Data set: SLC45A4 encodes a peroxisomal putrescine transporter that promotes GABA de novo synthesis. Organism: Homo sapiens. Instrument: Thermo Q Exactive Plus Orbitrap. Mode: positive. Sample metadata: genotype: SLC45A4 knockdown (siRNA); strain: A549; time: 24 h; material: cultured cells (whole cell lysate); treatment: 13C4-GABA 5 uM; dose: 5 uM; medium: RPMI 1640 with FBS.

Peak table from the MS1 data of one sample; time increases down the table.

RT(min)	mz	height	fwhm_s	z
1.45	232.657	1.0e5	13	-
1.45	97.992	1.0e5	21	-
1.45	112.979	9.4e4	21	-
1.45	183.061	8.9e4	34	-
1.45	300.201	6.0e4	15	-
1.45	245.135	5.5e4	8	-
1.45	356.989	4.0e4	3	-
1.45	392.347	2.5e5	15	-
1.45	154.005	2.0e5	25	-
1.45	115.117	1.9e5	16	-
1.45	245.042	1.1e5	18	-
1.45	129.649	9.6e4	12	-
1.45	297.006	8.5e4	25	-
1.45	460.962	8.0e4	19	-
1.45	342.960	7.4e4	13	-
1.45	414.953	6.6e4	12	-
1.45	503.976	6.1e4	11	-
1.45	508.990	5.8e4	13	-
1.45	202.180	5.7e4	22	-
1.45	405.994	5.6e4	12	-
1.45	424.962	5.2e4	12	-
1.45	356.939	5.1e4	14	-
1.45	141.983	4.7e4	25	-
1.45	195.031	4.7e4	22	-
1.45	80.988	4.5e4	15	-
1.45	182.974	3.8e4	5	-
1.46	143.995	2.6e5	20	-
1.46	322.989	2.2e5	18	-
1.46	323.039	2.2e5	20	-
1.46	91.441	1.3e5	7	-
1.46	196.952	9.7e4	16	-
1.46	261.130	8.9e4	9	-
1.46	141.998	8.7e4	18	-
1.46	578.958	8.6e4	13	-
1.46	74.061	7.6e4	36	-
1.46	196.619	7.1e4	4	-
1.46	130.123	5.1e4	12	-
1.46	78.956	5.0e4	4	-
1.46	200.128	4.4e4	10	-
1.46	436.944	4.2e4	10	-
1.46	238.936	3.9e4	3	-
1.46	206.077	2.3e5	26	-
1.46	160.181	1.3e5	13	-
1.46	92.071	8.6e4	10	-
1.46	292.959	7.5e4	13	-
1.46	142.006	5.5e4	20	-
1.46	186.024	5.1e4	22	-
1.46	542.965	4.6e4	12	-
1.46	397.966	4.3e4	11	-
1.46	189.052	4.1e4	5	-
1.47	256.964	2.7e5	15	-
1.47	496.956	2.3e5	17	-
1.47	419.274	2.2e5	10	-
1.47	112.112	2.0e5	13	-
1.47	255.980	1.4e5	22	-
1.47	455.979	1.2e5	13	-
1.47	584.975	1.2e5	13	-
1.47	237.978	9.2e4	19	-
1.47	486.995	8.3e4	16	-
1.47	207.027	7.0e4	20	-
1.47	301.983	6.5e4	16	-
1.47	112.087	6.2e4	22	-
1.47	182.982	5.3e4	14	-
1.47	204.220	4.4e4	5	-
1.47	274.974	4.2e4	12	-
1.47	167.964	4.0e4	2	-
1.48	104.107	1.2e5	20	-
1.48	168.946	1.1e5	24	-
1.48	398.988	9.9e4	13	-
1.48	72.081	6.9e4	31	-
1.48	331.003	5.4e4	17	-
1.48	140.999	5.3e4	16	-
1.48	156.102	4.5e4	1	-
1.48	244.249	3.7e4	2	-
1.48	216.027	2.9e4	3	-
1.48	84.081	7.1e4	12	-
1.48	265.176	6.6e4	19	-
1.48	449.336	6.1e4	12	-
1.48	106.997	5.7e4	14	-
1.48	207.668	4.1e4	4	-
1.48	602.920	3.7e4	5	-
1.48	137.130	3.5e4	6	-
1.49	224.008	8.4e4	17	-
1.49	202.026	8.3e4	15	-
1.49	480.978	7.7e4	17	-
1.49	158.096	3.2e4	6	-
1.49	404.992	2.3e5	18	-
1.49	282.013	1.6e5	19	-
1.49	322.197	5.7e4	7	-
1.49	348.977	5.1e4	8	-
1.49	134.081	4.6e4	23	-
1.49	450.948	4.5e4	12	-
1.49	232.257	4.3e4	6	-
1.49	157.170	4.1e4	12	-
1.49	660.961	4.1e4	7	-
1.49	242.046	3.6e4	5	-
1.50	364.016	1.7e5	19	-
1.50	358.011	1.5e5	15	-
1.50	165.001	1.3e5	19	-
1.50	101.116	1.1e5	14	-
1.50	147.162	9.1e4	13	-
1.50	250.948	6.5e4	14	-
1.50	165.013	6.4e4	10	-
1.50	264.977	5.5e4	15	-
1.50	113.071	5.2e4	40	-
1.50	106.972	5.1e4	14	-
1.50	126.022	5.0e4	22	-
1.50	526.934	4.9e4	12	-
1.50	143.081	4.1e4	33	-
1.50	201.996	4.0e4	3	-
1.50	406.989	3.5e4	5	-
1.50	244.066	3.2e4	3	-
1.50	323.002	2.3e5	13	-
1.50	225.997	2.0e5	18	-
1.50	266.974	1.4e5	15	-
1.50	101.071	9.3e4	28	-
1.50	132.102	9.2e4	31	-
1.50	185.045	8.9e4	15	-
1.50	224.000	7.5e4	14	-
1.50	215.977	7.2e4	12	-
1.50	323.991	4.2e4	10	-
1.50	562.981	3.9e4	5	-
1.50	423.944	3.5e4	6	-
1.51	299.970	1.4e5	20	-
1.51	134.117	1.4e5	19	-
1.51	139.018	1.3e5	22	-
1.51	393.351	7.0e4	11	-
1.51	125.071	6.1e4	28	-
1.51	286.948	4.5e4	34	-
1.51	201.020	2.9e4	3	-
1.52	129.052	9.7e4	11	-
1.52	210.956	7.9e4	15	-
1.52	139.050	6.2e4	19	-
1.52	324.041	4.6e4	15	-
1.52	78.956	4.6e4	7	-
1.52	440.002	4.4e4	13	-
1.52	127.123	4.3e4	16	-
1.52	680.478	4.0e4	2	-
1.52	103.087	2.9e4	5	-
1.52	177.007	1.7e5	16	-
1.52	106.086	1.7e5	20	-
1.52	178.122	7.0e4	24	-
1.52	152.100	3.6e4	4	-
1.52	244.932	3.6e4	9	-
1.52	172.097	3.4e4	5	-
1.52	155.154	3.1e4	2	-
1.53	176.996	1.8e5	16	-
1.53	286.941	1.2e5	16	-
1.53	136.062	7.3e4	29	-
1.53	296.956	6.3e4	27	-
1.53	183.011	4.8e4	17	-
1.53	282.025	4.7e4	12	-
1.53	322.005	4.6e4	23	-
1.53	166.107	3.8e4	15	-
1.53	223.173	3.8e4	36	-
1.53	359.991	3.7e4	7	-
1.53	208.024	1.2e5	18	-
1.53	104.071	1.0e5	21	-
1.53	179.035	6.2e4	19	-
1.53	384.976	5.2e4	18	-
1.53	237.028	4.5e4	12	-
1.53	332.990	4.2e4	12	-
1.53	280.979	3.9e4	14	-
1.53	303.977	3.2e4	2	-
1.54	166.054	1.8e5	26	-
1.54	152.948	1.7e5	38	-
1.54	86.097	7.4e4	32	-
1.54	116.107	6.3e4	22	-
1.54	342.034	5.0e4	14	-
1.54	247.166	2.6e5	25	-
1.54	118.086	2.4e5	22	-
1.54	186.043	1.1e5	18	-
1.54	189.018	9.2e4	21	-
1.54	100.087	8.2e4	20	-
1.54	411.009	7.5e4	16	-
1.54	202.000	6.3e4	23	-
1.54	199.949	5.5e4	19	-
1.54	156.102	3.4e4	4	-
1.55	164.007	8.2e4	17	-
1.55	90.055	5.6e4	22	-
1.55	365.018	4.6e4	8	-
1.55	125.025	4.3e4	16	-
1.55	444.931	4.1e4	14	-
1.55	258.169	3.1e4	2	-
1.55	142.035	1.4e5	19	-
1.55	159.970	8.8e4	23	-
1.55	202.019	6.3e4	18	-
1.55	146.081	3.8e4	29	-
1.56	219.017	2.0e5	12	-
1.56	154.946	8.0e4	38	-
1.56	116.986	7.1e4	19	-
1.56	234.917	5.9e4	19	-
1.56	337.983	4.8e4	23	-
1.56	175.985	3.8e4	7	-
1.56	242.046	3.5e4	6	-
1.56	188.128	3.4e4	15	-
1.57	158.972	8.9e4	26	-
1.57	316.985	7.9e4	13	-
1.57	237.945	6.2e4	28	-
1.57	102.055	5.9e4	27	-
1.57	184.024	4.6e4	21	-
1.57	191.017	3.9e4	6	-
1.57	140.985	3.3e4	13	-
1.57	204.015	2.3e5	16	-
1.57	202.056	1.3e5	17	-
1.57	158.165	1.1e5	25	-
1.57	150.112	5.8e4	24	-
1.57	180.138	3.2e4	4	-
1.58	240.975	1.5e5	25	-
1.58	378.959	1.2e5	24	-
1.58	90.092	9.2e4	32	-
1.58	182.991	4.2e4	12	-
1.58	758.220	4.2e4	33	-
1.58	208.075	3.8e4	18	-
1.58	244.066	3.5e4	5	-
1.58	95.061	3.2e4	4	-
1.58	126.091	3.1e4	4	-
1.58	89.079	5.3e4	39	-
1.59	87.056	8.1e4	30	-
1.59	240.002	3.5e4	8	-
1.59	101.079	3.0e4	5	-
1.59	152.100	3.6e4	5	-
1.60	362.982	4.1e4	15	-
1.61	116.071	6.1e4	29	-
1.61	204.945	4.3e4	36	-
1.61	223.096	3.7e4	5	-
1.61	132.089	3.0e4	14	-
1.61	162.008	1.8e5	21	-
1.61	360.978	3.4e4	9	-
1.62	281.029	7.9e4	25	-
1.62	145.097	5.6e4	31	-
1.62	103.956	3.9e4	23	-
1.62	196.004	3.1e4	2	-
1.62	215.223	7.4e4	21	-
1.62	145.133	3.7e4	17	-
1.63	120.987	9.9e4	15	-
1.63	252.939	5.6e4	19	-
1.63	96.045	5.6e4	38	-
1.63	138.968	4.2e4	16	-
1.64	401.206	6.5e4	29	-
1.64	180.995	6.0e4	23	-
1.64	356.990	3.3e4	9	-
1.64	237.911	3.1e4	5	-
1.65	179.994	9.5e4	20	-
1.65	325.143	3.5e4	25	-
1.65	258.169	3.4e4	3	-
1.65	220.970	8.4e4	16	-
1.66	250.941	6.4e4	25	-
1.66	354.962	5.3e4	13	-
1.66	78.956	3.2e4	6	-
1.66	233.914	1.3e5	23	-
1.66	269.208	3.0e4	5	-
1.67	436.965	3.2e4	7	-
1.67	114.066	3.2e4	16	-
1.67	235.912	1.2e5	23	-
1.67	214.987	9.3e4	16	-
1.68	87.092	7.3e4	37	-
1.68	141.138	3.4e4	11	-
1.69	133.101	3.2e4	3	-
1.69	832.238	3.2e4	26	-
1.70	89.108	5.5e4	38	-
1.70	423.944	4.0e4	9	-
1.70	149.013	2.3e5	32	-
1.70	85.076	7.0e4	44	-
1.70	272.200	4.9e4	37	-
1.70	239.018	3.4e4	6	-
1.71	704.521	3.8e4	4	-
1.71	718.572	3.3e4	4	-
1.71	744.587	2.9e4	3	-
1.72	809.586	4.3e4	8	-
1.72	811.602	3.2e4	5	-
1.72	200.200	3.1e4	3	-
1.72	754.534	5.1e4	9	-
1.72	730.536	5.1e4	6	-
1.72	707.540	4.6e4	8	-
1.72	744.550	4.0e4	8	-
1.72	422.320	3.4e4	4	-
1.72	769.554	3.3e4	4	-
1.72	780.551	3.3e4	5	-
1.73	756.550	4.5e4	5	-
1.73	156.149	3.1e4	14	-
1.73	724.525	5.8e4	9	-
1.73	785.586	3.4e4	4	-
1.73	98.072	3.4e4	30	-
1.73	766.534	2.9e4	2	-
1.74	445.383	4.2e4	26	-
1.74	151.011	1.1e5	32	-
1.76	147.993	3.6e4	19	-
1.76	399.177	3.1e4	4	-
1.77	239.018	3.1e4	7	-
1.77	423.944	3.7e4	11	-
1.78	115.123	2.7e5	33	-
1.78	245.971	7.2e4	43	-
1.78	619.881	5.2e4	12	-
1.78	239.944	4.0e4	20	-
1.78	556.909	3.1e4	12	-
1.78	133.101	3.1e4	5	-
1.79	759.220	3.1e4	22	-
1.80	555.907	1.4e5	12	-
1.80	569.936	9.0e4	12	-
1.80	238.937	4.5e4	29	-
1.80	286.248	3.4e4	21	-
1.80	97.076	3.0e4	16	-
1.82	320.895	5.0e4	31	-
1.83	200.034	4.0e4	15	-
1.83	282.932	3.1e4	12	-
1.84	552.909	1.3e5	12	-
1.84	578.904	1.2e5	12	1
1.84	535.882	5.7e4	11	-
1.84	382.968	4.1e4	17	-
1.84	341.941	3.0e4	13	-
1.84	538.880	5.3e4	12	-
1.85	279.919	7.1e4	23	-
1.85	184.889	4.1e4	17	-
1.85	197.960	3.5e4	25	-
1.87	347.958	5.4e4	36	-
1.87	429.961	3.3e4	8	-
1.89	178.035	3.3e4	21	-
1.90	247.968	4.2e4	34	-
1.92	305.948	4.5e4	18	-
1.92	188.128	2.9e4	14	-
1.93	265.955	1.8e5	23	-
1.93	211.096	5.2e4	31	-
1.93	229.235	2.9e4	12	-
1.94	223.096	3.3e4	22	-
1.95	101.108	7.2e4	48	-
1.96	105.034	9.5e4	22	-
1.96	164.078	8.1e4	20	-
1.97	264.180	3.1e4	7	-
1.97	182.009	2.9e4	20	-
1.98	149.059	2.3e5	31	-
1.98	189.970	6.3e4	18	-
1.98	251.046	4.7e4	22	-
1.99	266.005	3.0e4	14	-
1.99	333.152	6.3e4	26	-
2.00	209.153	4.7e4	21	-
2.00	204.102	3.7e4	11	-
2.00	232.936	3.7e4	7	-
2.00	250.177	3.5e4	24	-
2.00	162.907	1.2e5	18	-
2.01	232.169	6.2e4	26	-
2.01	437.345	4.9e4	15	-
2.01	285.188	4.3e4	15	-
2.01	216.128	3.6e4	9	-
2.01	202.013	3.2e4	8	-
2.01	228.159	3.1e4	10	-
2.01	150.063	2.9e4	11	-
2.02	198.185	7.0e4	27	-
2.02	99.092	5.1e4	37	-
2.02	190.050	4.8e4	38	-
2.02	82.053	3.0e4	4	-
2.02	157.133	3.2e4	21	-
2.02	269.208	3.0e4	19	-
2.03	315.122	1.5e5	92	-
2.03	282.894	3.9e4	11	-
2.03	460.268	3.0e4	8	-
2.03	279.969	3.0e4	7	-
2.04	147.080	9.1e4	17	-
2.04	344.157	8.6e4	28	-
2.04	268.980	5.1e4	7	-
2.04	560.191	3.7e4	13	-
2.04	332.861	3.3e4	6	-
2.04	224.979	1.8e5	18	-
2.04	192.944	1.3e5	8	-
2.04	273.253	8.6e4	13	-
2.04	247.884	8.6e4	8	-
2.04	268.930	4.6e4	10	-
2.04	238.943	3.8e4	13	-
2.04	257.099	3.7e4	17	-
2.04	384.325	3.5e4	15	-
2.04	312.931	3.4e4	6	-
2.04	158.117	3.0e4	7	-
2.04	122.547	2.9e4	2	-
2.05	225.029	2.2e5	10	-
2.05	436.341	1.6e5	16	-
2.05	124.076	9.1e4	11	-
2.05	277.921	5.5e4	5	-
2.05	214.983	5.3e4	4	-
2.05	172.133	4.6e4	23	-
2.05	168.025	4.3e4	5	-
2.05	208.934	4.2e4	4	-
2.05	372.065	3.8e4	13	-
2.05	464.373	3.5e4	11	-
2.05	227.953	3.3e4	6	-
2.05	123.941	3.2e4	4	-
2.05	374.062	3.0e4	12	-
2.05	227.183	2.9e4	11	-
2.05	296.243	1.3e5	11	-
2.05	291.252	6.2e4	19	-
2.05	229.068	4.2e4	18	-
2.05	214.180	4.2e4	18	-
2.05	318.190	3.6e4	12	-
2.05	236.185	3.4e4	8	-
2.05	252.144	3.3e4	14	-
2.05	258.169	3.3e4	21	-
2.05	129.018	3.1e4	12	-
2.06	203.995	1.8e5	95	-
2.06	217.106	1.7e5	27	-
2.06	193.002	1.7e5	4	-
2.06	157.083	1.5e5	6	-
